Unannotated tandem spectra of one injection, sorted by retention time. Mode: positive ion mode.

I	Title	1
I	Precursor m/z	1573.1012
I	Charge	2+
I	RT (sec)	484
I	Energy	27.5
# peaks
595.468 [0.266]
607.471 [0.494]
608.480 [0.367]
621.485 [1.000]
622.485 [0.326]
745.484 [0.559]
746.485 [0.283]
778.536 [0.251]
790.544 [0.350]
804.556 [0.751]
805.562 [0.367]
826.328 [0.270]
1395.865 [0.326]
1578.510 [0.294]
1780.526 [0.263]
2080.769 [0.307]
2598.237 [0.369]
2684.021 [0.282]
$$$$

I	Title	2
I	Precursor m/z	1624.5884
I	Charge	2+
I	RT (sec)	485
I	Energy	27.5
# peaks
496.706 [0.202]
565.513 [0.193]
595.729 [0.190]
621.491 [1.000]
622.491 [0.293]
653.732 [0.190]
745.484 [0.640]
746.485 [0.339]
804.560 [0.556]
805.558 [0.264]
843.159 [0.199]
1034.629 [0.236]
1190.352 [0.230]
1443.957 [0.222]
1808.511 [0.248]
2314.344 [0.286]
$$$$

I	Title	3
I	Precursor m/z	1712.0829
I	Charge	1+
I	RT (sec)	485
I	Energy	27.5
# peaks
137.938 [0.172]
146.982 [0.810]
146.991 [0.137]
147.935 [0.132]
197.563 [0.166]
226.529 [0.188]
258.595 [0.177]
278.601 [0.203]
599.512 [0.288]
621.491 [1.000]
622.500 [0.478]
745.474 [0.615]
804.566 [0.375]
$$$$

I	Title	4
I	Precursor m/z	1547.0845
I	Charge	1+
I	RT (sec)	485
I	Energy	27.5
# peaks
121.696 [0.109]
126.030 [0.101]
146.982 [0.177]
158.821 [0.126]
160.346 [0.126]
173.307 [0.130]
184.074 [1.000]
184.687 [0.116]
263.899 [0.133]
377.357 [0.198]
1286.014 [0.227]
$$$$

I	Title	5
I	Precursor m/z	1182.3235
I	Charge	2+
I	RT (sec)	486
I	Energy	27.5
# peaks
230.066 [0.075]
259.236 [0.079]
306.198 [0.076]
345.336 [0.090]
573.487 [0.131]
595.470 [0.517]
599.498 [0.205]
619.161 [0.099]
621.487 [1.000]
622.491 [0.123]
642.002 [0.113]
719.462 [0.286]
745.478 [0.496]
778.538 [0.356]
779.541 [0.144]
804.554 [0.675]
805.561 [0.199]
1111.616 [0.110]
$$$$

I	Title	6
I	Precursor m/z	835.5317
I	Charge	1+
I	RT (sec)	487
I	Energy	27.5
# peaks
84.939 [0.021]
86.097 [0.055]
91.948 [0.049]
91.954 [0.055]
95.086 [0.028]
184.074 [1.000]
185.077 [0.274]
186.078 [0.165]
201.170 [0.030]
235.851 [0.027]
250.252 [0.028]
272.283 [0.023]
313.276 [0.048]
516.982 [0.026]
575.505 [0.065]
$$$$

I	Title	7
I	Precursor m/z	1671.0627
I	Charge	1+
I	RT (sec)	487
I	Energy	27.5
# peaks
139.151 [0.300]
146.982 [0.823]
177.937 [0.365]
184.073 [0.720]
186.300 [0.340]
246.166 [0.398]
259.539 [0.430]
300.919 [0.400]
368.976 [0.441]
575.512 [0.864]
576.499 [0.552]
621.492 [1.000]
731.462 [0.653]
825.579 [0.578]
$$$$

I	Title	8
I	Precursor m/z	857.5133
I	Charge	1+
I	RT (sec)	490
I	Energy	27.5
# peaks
67.055 [0.021]
86.097 [0.048]
91.951 [0.075]
95.086 [0.040]
97.102 [0.024]
109.102 [0.022]
184.074 [0.975]
185.077 [0.124]
265.007 [0.025]
282.988 [0.028]
283.020 [1.000]
575.503 [0.140]
597.478 [0.040]
603.376 [0.020]
$$$$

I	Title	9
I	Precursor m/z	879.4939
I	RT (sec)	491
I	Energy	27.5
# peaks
64.988 [0.035]
76.874 [0.035]
91.953 [0.314]
135.834 [0.042]
135.966 [0.035]
146.983 [0.047]
175.075 [0.037]
265.244 [0.036]
286.991 [1.000]
305.002 [0.075]
402.808 [0.041]
501.409 [0.042]
648.880 [0.049]
696.506 [0.053]
830.665 [0.049]
879.491 [0.212]
$$$$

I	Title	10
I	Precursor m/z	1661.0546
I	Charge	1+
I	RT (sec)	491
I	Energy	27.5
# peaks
139.979 [0.280]
146.982 [0.833]
184.990 [0.280]
220.671 [0.307]
265.642 [0.330]
286.668 [0.371]
439.925 [0.365]
557.485 [0.348]
595.471 [0.627]
621.492 [1.000]
745.484 [0.567]
806.288 [0.439]
834.561 [0.444]
1001.798 [0.469]
1180.517 [0.466]
1635.666 [0.567]
$$$$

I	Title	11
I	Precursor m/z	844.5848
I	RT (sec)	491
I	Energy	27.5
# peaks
86.097 [0.031]
91.953 [0.077]
120.966 [0.223]
124.037 [0.093]
184.074 [0.240]
222.014 [1.000]
623.501 [0.047]
645.488 [0.113]
$$$$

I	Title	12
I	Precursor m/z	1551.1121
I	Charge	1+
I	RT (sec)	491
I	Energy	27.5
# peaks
111.927 [0.071]
131.065 [0.091]
146.981 [0.095]
147.974 [0.082]
149.190 [0.081]
149.992 [0.110]
184.074 [1.000]
281.897 [0.117]
291.605 [0.120]
381.100 [0.131]
425.347 [0.137]
625.206 [0.158]
726.143 [0.206]
750.503 [0.141]
1179.779 [0.179]
1484.960 [0.178]
$$$$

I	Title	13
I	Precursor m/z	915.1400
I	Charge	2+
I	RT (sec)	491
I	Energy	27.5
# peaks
130.012 [0.069]
133.086 [0.137]
146.982 [0.091]
158.689 [0.071]
173.560 [0.073]
183.293 [0.072]
210.913 [0.072]
213.312 [0.093]
218.536 [0.099]
309.280 [1.000]
310.284 [0.207]
310.927 [0.089]
361.554 [0.104]
595.477 [0.307]
596.474 [0.124]
778.545 [0.210]
1267.064 [0.136]
$$$$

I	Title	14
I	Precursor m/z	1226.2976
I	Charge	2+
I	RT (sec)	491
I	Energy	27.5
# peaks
207.520 [0.511]
248.952 [0.478]
274.302 [0.720]
308.391 [0.596]
342.694 [0.572]
374.843 [0.625]
411.064 [0.543]
547.086 [0.689]
621.479 [0.858]
683.636 [0.588]
745.480 [0.859]
804.555 [1.000]
831.150 [0.708]
853.595 [0.703]
1865.871 [0.931]
$$$$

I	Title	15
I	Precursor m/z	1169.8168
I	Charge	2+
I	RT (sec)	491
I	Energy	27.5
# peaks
289.154 [0.381]
316.235 [0.376]
386.966 [0.458]
567.048 [0.491]
595.476 [1.000]
621.485 [0.859]
719.470 [0.612]
778.540 [0.586]
804.550 [0.604]
827.094 [0.537]
1649.000 [0.690]
1656.356 [0.584]
$$$$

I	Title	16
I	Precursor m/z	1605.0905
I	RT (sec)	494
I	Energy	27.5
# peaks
115.210 [0.034]
125.000 [0.055]
133.246 [0.045]
146.981 [0.107]
154.943 [0.046]
167.359 [0.047]
184.074 [1.000]
253.933 [0.057]
472.328 [0.077]
593.653 [0.078]
595.471 [0.116]
674.936 [0.081]
1345.128 [0.091]
1447.363 [0.094]
$$$$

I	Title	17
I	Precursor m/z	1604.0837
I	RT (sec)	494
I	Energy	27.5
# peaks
115.674 [0.035]
134.557 [0.041]
146.982 [0.086]
184.074 [1.000]
185.489 [0.056]
384.632 [0.063]
422.722 [0.066]
595.475 [0.095]
606.735 [0.074]
885.825 [0.081]
$$$$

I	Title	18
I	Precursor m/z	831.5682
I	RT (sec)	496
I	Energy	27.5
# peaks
68.011 [0.040]
86.097 [0.235]
87.114 [0.038]
91.948 [0.069]
91.954 [0.103]
146.982 [0.518]
184.074 [1.000]
185.078 [0.102]
188.010 [0.035]
192.860 [0.041]
309.279 [0.043]
421.284 [0.047]
626.520 [0.086]
648.505 [0.310]
744.266 [0.044]
$$$$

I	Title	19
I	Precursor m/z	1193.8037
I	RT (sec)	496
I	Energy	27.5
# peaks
86.097 [0.050]
91.928 [0.038]
91.953 [0.342]
157.015 [0.049]
203.108 [0.093]
219.013 [0.044]
219.176 [0.074]
259.170 [1.000]
259.198 [0.075]
260.173 [0.315]
297.176 [0.045]
563.229 [0.251]
619.288 [0.111]
675.348 [0.125]
731.414 [0.111]
$$$$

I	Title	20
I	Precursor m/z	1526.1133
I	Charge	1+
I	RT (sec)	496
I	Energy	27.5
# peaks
105.565 [0.045]
146.982 [0.066]
155.407 [0.045]
168.675 [0.045]
174.702 [0.052]
184.074 [1.000]
401.488 [0.043]
967.753 [0.057]
1086.883 [0.051]
1470.635 [0.048]
$$$$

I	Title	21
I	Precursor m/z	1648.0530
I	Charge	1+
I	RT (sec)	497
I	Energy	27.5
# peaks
129.129 [0.260]
146.982 [0.928]
153.849 [0.276]
204.410 [0.316]
234.460 [0.304]
239.280 [0.274]
277.063 [0.322]
471.417 [0.357]
595.472 [0.740]
621.485 [1.000]
657.582 [0.479]
1056.521 [0.441]
1091.845 [0.441]
1396.957 [0.551]
1525.752 [0.499]
$$$$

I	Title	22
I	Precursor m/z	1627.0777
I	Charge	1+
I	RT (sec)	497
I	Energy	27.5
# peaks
146.982 [1.000]
184.075 [0.976]
595.474 [0.593]
621.487 [0.764]
1132.549 [0.434]
$$$$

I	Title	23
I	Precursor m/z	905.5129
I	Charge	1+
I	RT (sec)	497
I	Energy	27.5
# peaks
89.060 [0.090]
91.953 [0.336]
146.983 [0.094]
286.991 [1.000]
309.281 [0.085]
317.767 [0.095]
592.244 [0.105]
905.513 [0.171]
$$$$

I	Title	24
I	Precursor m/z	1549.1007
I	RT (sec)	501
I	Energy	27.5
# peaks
110.826 [0.053]
116.024 [0.046]
127.363 [0.051]
131.816 [0.051]
143.725 [0.056]
167.848 [0.066]
173.695 [0.059]
177.419 [0.061]
184.074 [1.000]
185.078 [0.095]
224.329 [0.063]
319.295 [0.069]
667.488 [0.098]
1059.765 [0.107]
1507.365 [0.105]
$$$$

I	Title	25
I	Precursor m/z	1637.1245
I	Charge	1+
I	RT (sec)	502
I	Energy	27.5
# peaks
146.982 [0.416]
184.074 [0.837]
198.089 [0.076]
623.507 [0.075]
624.504 [0.112]
625.516 [0.095]
645.488 [0.746]
646.491 [1.000]
647.494 [0.632]
648.504 [0.183]
769.480 [0.225]
770.489 [0.245]
771.489 [0.233]
772.492 [0.057]
828.556 [0.093]
829.557 [0.163]
830.564 [0.159]
831.565 [0.065]
$$$$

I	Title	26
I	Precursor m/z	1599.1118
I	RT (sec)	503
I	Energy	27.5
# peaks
116.659 [0.042]
146.982 [0.173]
184.074 [1.000]
198.090 [0.110]
246.824 [0.062]
273.599 [0.064]
645.487 [0.333]
646.493 [0.113]
769.493 [0.143]
853.350 [0.093]
$$$$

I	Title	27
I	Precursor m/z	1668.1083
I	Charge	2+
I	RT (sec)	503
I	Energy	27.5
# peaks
252.995 [0.255]
288.792 [0.283]
332.945 [0.300]
645.487 [1.000]
652.590 [0.331]
769.480 [0.922]
778.711 [0.308]
828.560 [0.530]
1467.446 [0.405]
$$$$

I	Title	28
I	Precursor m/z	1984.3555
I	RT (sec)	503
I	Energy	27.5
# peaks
184.074 [1.000]
185.077 [0.025]
198.089 [0.037]
214.379 [0.021]
478.334 [0.031]
550.336 [0.034]
645.488 [0.023]
806.580 [0.037]
864.820 [0.024]
1074.805 [0.021]
$$$$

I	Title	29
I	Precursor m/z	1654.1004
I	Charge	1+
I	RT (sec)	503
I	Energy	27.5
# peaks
138.054 [0.040]
139.800 [0.045]
148.511 [0.042]
157.843 [0.040]
170.964 [0.043]
177.601 [0.051]
184.074 [1.000]
296.938 [0.051]
622.618 [0.079]
622.728 [0.073]
693.757 [0.078]
1253.646 [0.083]
$$$$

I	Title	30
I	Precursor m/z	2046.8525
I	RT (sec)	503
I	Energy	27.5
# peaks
146.982 [0.188]
154.600 [0.157]
184.073 [0.751]
187.116 [0.190]
208.934 [0.199]
265.864 [0.207]
275.407 [0.226]
314.536 [0.221]
645.490 [1.000]
769.484 [0.366]
785.460 [0.421]
828.554 [0.436]
$$$$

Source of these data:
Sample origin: Mus musculus
Instrument: Thermo Q Exactive Orbitrap
Study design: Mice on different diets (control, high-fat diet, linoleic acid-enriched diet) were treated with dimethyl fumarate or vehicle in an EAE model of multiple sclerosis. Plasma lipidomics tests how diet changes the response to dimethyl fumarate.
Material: blood plasma
Treatment: dimethyl fumarate
Medium: control diet
Sample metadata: chromatography: Reversed phase; Thermo Acclaim C30 (150 x 2.1mm,3um); sample source: Plasma
Title: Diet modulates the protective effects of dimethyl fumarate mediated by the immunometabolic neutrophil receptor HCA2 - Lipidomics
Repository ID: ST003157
